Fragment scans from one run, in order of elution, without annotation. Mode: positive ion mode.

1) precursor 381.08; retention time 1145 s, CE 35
**LARGE (above 30% of base peak)** 201.06	218.87	290.40	335.00	363.05
**MEDIUM (5-30%)** 260.96	320.99	336.99	369.80	380.86

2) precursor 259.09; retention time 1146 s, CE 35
**LARGE (above 30% of base peak)** 129.87

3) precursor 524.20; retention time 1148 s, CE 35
**LARGE (above 30% of base peak)** 181.99
**MEDIUM (5-30%)** 164.99	392.27	425.54	505.75
**SMALL (below 5%)** 395.28

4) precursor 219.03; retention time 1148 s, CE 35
**LARGE (above 30% of base peak)** 89.84	190.98	200.98	201.93
**MEDIUM (5-30%)** 73.84	129.87	155.96	172.98	177.12	203.11

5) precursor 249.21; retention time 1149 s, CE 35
**LARGE (above 30% of base peak)** 114.90	173.00
**MEDIUM (5-30%)** 116.93	175.10	221.00	230.96
**SMALL (below 5%)** 100.73	193.07	202.62	205.11

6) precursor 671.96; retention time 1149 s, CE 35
**LARGE (above 30% of base peak)** 387.33	573.93	608.58	635.13	636.19	653.84
**MEDIUM (5-30%)** 244.02	409.11	489.67	652.14

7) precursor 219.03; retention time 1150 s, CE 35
**LARGE (above 30% of base peak)** 190.96	201.06
**MEDIUM (5-30%)** 73.90	89.87	129.89	173.07	200.34	201.96
**SMALL (below 5%)** 183.11

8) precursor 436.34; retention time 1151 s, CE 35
**LARGE (above 30% of base peak)** 391.00
**MEDIUM (5-30%)** 307.06

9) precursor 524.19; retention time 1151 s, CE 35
**LARGE (above 30% of base peak)** 182.02
**MEDIUM (5-30%)** 165.03	364.18	392.07	505.99

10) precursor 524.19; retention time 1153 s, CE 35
**LARGE (above 30% of base peak)** 182.01
**MEDIUM (5-30%)** 165.02	392.20	406.05	507.04

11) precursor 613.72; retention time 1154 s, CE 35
**LARGE (above 30% of base peak)** 355.05	437.00	439.18	441.19	484.04	485.01	514.85	515.98	567.94	595.06

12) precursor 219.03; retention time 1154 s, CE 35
**LARGE (above 30% of base peak)** 89.87	191.08	200.93	202.00
**MEDIUM (5-30%)** 155.87	173.12
**SMALL (below 5%)** 73.85	117.96	129.99	203.07

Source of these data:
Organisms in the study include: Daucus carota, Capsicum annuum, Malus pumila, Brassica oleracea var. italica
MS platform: LTQ-FT (Thermo Fisher Scientific)
This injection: isolate: KDRI2022_SE62_KP005; organism: Brassica rapa var. pekinensis; tissue: shoot
Data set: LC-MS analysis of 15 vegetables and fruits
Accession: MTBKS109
